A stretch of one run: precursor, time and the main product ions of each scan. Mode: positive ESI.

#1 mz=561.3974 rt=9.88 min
166.098;396
559.396;775
561.400;10000

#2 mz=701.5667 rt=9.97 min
197.078;610
209.081;709
268.116;453
281.134;621
329.152;493
365.192;447
379.206;441
395.171;598
433.329;1573
699.345;749
699.529;656
699.577;552
699.637;749
701.567;10000

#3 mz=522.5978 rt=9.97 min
181.086;516
193.079;419
209.076;370
237.109;423
307.148;485
333.166;516
407.238;485
519.387;511
520.303;423
520.487;485
522.596;10000

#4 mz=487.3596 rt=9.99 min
487.227;204
487.359;10000

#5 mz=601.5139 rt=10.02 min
195.096;392
197.079;775
223.093;465
329.158;594
599.349;645
599.450;413
599.534;671
601.515;10000

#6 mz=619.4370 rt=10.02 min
195.098;271
209.074;282
237.112;312
313.166;282
338.342;323
540.004;474
616.533;567
617.428;474
619.438;10000

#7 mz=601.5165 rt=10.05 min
178.099;414
181.086;486
183.059;424
197.078;703
223.092;481
251.127;393
253.098;558
295.151;403
313.156;419
329.161;966
559.469;610
599.554;414
601.516;10000

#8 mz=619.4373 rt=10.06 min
233.080;258
235.131;443
237.109;267
253.104;267
329.159;679
391.326;273
477.994;528
540.005;566
616.531;286
617.437;324
619.438;10000

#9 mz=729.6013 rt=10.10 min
164.082;124
181.083;233
195.096;336
209.078;160
223.092;124
237.108;165
295.143;128
337.157;122
385.186;127
395.206;124
405.294;233
406.301;122
461.358;146
531.435;296
541.461;120
687.559;177
688.546;146
725.666;168
726.673;312
727.394;195
727.574;122
729.599;10000

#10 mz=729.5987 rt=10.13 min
153.051;137
181.080;189
237.108;138
251.122;141
253.104;203
293.142;154
295.152;245
329.155;124
369.190;130
405.300;176
406.297;174
425.217;118
461.358;320
531.441;470
686.440;140
687.556;254
688.551;167
726.685;298
727.591;148
729.600;10000

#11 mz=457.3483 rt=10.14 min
163.074;429
165.053;429
179.103;363
181.086;371
209.079;402
457.349;10000

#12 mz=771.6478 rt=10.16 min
179.069;254
195.100;209
209.076;228
237.105;296
303.220;220
307.153;204
443.230;225
501.388;1396
502.390;382
571.473;1004
572.479;272
615.523;413
768.726;222
769.632;6152
771.646;10000

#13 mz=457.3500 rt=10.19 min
181.084;464
193.081;384
211.096;464
251.125;580
253.142;344
265.142;584
311.144;375
457.350;10000

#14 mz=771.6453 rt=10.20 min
195.095;381
221.111;241
239.122;252
295.151;316
297.132;370
303.224;229
337.157;258
487.376;258
501.392;900
502.398;224
503.399;287
505.382;307
571.469;1239
615.530;533
616.543;407
769.633;4177
771.646;10000

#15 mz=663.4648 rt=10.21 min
223.092;701
237.107;545
293.170;439
351.177;500
392.390;890
661.320;423
661.467;1085
661.576;1547
663.465;10000

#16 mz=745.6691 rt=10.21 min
177.086;471
181.085;554
255.126;518
313.157;518
329.156;543
355.171;415
385.178;441
441.160;441
441.198;436
743.601;1415
745.666;10000

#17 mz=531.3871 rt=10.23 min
529.263;280
529.365;315
529.420;181
531.386;10000

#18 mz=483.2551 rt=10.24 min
163.070;3499
179.067;5518
181.082;10000
193.084;7939
195.099;4485
197.075;4888
209.085;4797
223.090;3992
235.127;6367
251.127;5068
277.143;5200
309.167;3677
351.178;3452

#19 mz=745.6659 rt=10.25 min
195.098;504
197.076;409
237.107;698
295.152;514
329.159;588
743.620;913
745.667;10000

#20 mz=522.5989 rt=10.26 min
163.074;528
193.081;315
221.113;343
237.108;326
251.126;384
307.157;343
319.187;329
349.156;336
519.382;545
522.596;10000

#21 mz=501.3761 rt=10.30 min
181.082;883
195.098;393
223.089;345
253.104;309
255.122;412
295.154;271
499.245;245
499.281;332
499.338;296
501.377;10000

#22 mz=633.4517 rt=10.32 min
237.110;407
255.125;316
299.195;462
329.153;707
349.210;364
352.356;1545
361.313;364
362.312;894
629.549;838
630.550;10000
631.390;470
631.553;3818
633.457;5220

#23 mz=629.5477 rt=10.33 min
165.055;105
181.082;117
183.058;112
195.100;100
197.077;117
209.083;112
239.086;106
255.124;107
283.117;88
291.229;276
293.136;94
309.167;84
311.143;91
323.149;113
327.148;98
329.158;172
347.292;270
361.308;1278
362.305;204
627.507;83
629.548;10000

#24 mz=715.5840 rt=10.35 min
181.080;211
223.095;184
325.164;208
369.185;213
395.201;201
447.347;1379
448.348;686
461.366;267
475.379;211
489.382;253
713.334;201
713.552;189
715.585;10000

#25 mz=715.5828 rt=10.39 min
181.085;371
237.104;327
329.156;342
387.193;467
447.344;956
462.358;379
713.370;338
715.584;10000

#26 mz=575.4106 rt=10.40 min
197.078;237
209.073;288
265.105;218
573.316;215
573.401;240
573.505;212
575.412;10000

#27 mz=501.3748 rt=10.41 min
181.085;365
197.077;611
209.076;439
501.376;10000

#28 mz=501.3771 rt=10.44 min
179.100;299
181.081;814
237.117;455
239.128;284
255.117;370
267.115;341
499.332;316
501.379;10000

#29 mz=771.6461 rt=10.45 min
179.062;201
193.079;236
221.116;214
253.141;286
255.121;188
517.422;606
769.610;193
769.716;167
771.645;10000

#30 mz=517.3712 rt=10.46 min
164.075;282
181.080;479
269.139;300
515.359;1209
515.444;786
517.371;10000

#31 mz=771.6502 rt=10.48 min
181.046;157
195.094;218
197.071;206
253.103;181
311.145;181
396.167;157
397.179;185
411.201;169
447.349;191
461.358;234
517.424;701
518.421;179
769.688;177
771.649;10000

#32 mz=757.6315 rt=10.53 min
237.108;400
297.135;400
343.163;390
367.171;395
385.181;616
545.455;1975
560.478;441
573.481;390
755.598;503
755.646;508
757.635;10000

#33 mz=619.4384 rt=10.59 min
181.084;246
237.111;363
255.122;213
279.124;307
540.012;667
616.544;634
617.442;327
617.539;222
619.441;10000

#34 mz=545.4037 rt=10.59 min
193.087;385
415.214;315
543.261;300
543.424;478
545.402;10000

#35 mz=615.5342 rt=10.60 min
163.072;1055
181.084;2522
239.092;941
253.103;1101
255.121;2030
295.121;1055
295.143;1250
329.156;1238
339.179;872
615.532;10000

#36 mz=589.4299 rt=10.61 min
195.103;489
209.077;370
475.339;366
587.430;436
589.428;10000

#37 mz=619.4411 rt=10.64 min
235.131;257
343.185;203
413.981;217
477.987;260
540.004;278
616.527;396
617.541;313
619.439;10000

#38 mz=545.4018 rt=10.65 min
295.148;335
543.299;523
543.381;362
543.436;416
545.404;10000

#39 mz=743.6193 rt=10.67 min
181.082;168
195.058;105
197.077;182
237.109;110
239.090;104
251.089;148
255.124;117
381.188;114
385.184;188
475.371;419
476.379;114
531.443;258
545.457;428
701.565;276
740.664;149
741.442;164
741.599;171
741.634;167
741.691;156
743.618;10000

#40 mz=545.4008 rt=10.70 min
181.085;491
197.080;290
237.110;294
313.167;411
543.429;532
545.404;10000

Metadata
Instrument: maXis
Study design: Synthetic mixtures of acyl esters were made by esterification with fatty acids of different chain lengths and analysed by LC-MS/MS to create reference MS/MS spectra. These spectra support reverse metabolomics searches of public data. No biological comparison is designed.
Sample: method: LC-MS/MS, maXis Q-ToF, positive mode; run type: standard; material: synthetic acyl ester mixture with fatty acid C17:1
Project: Synthetic mixtures of acyl esters
Accession: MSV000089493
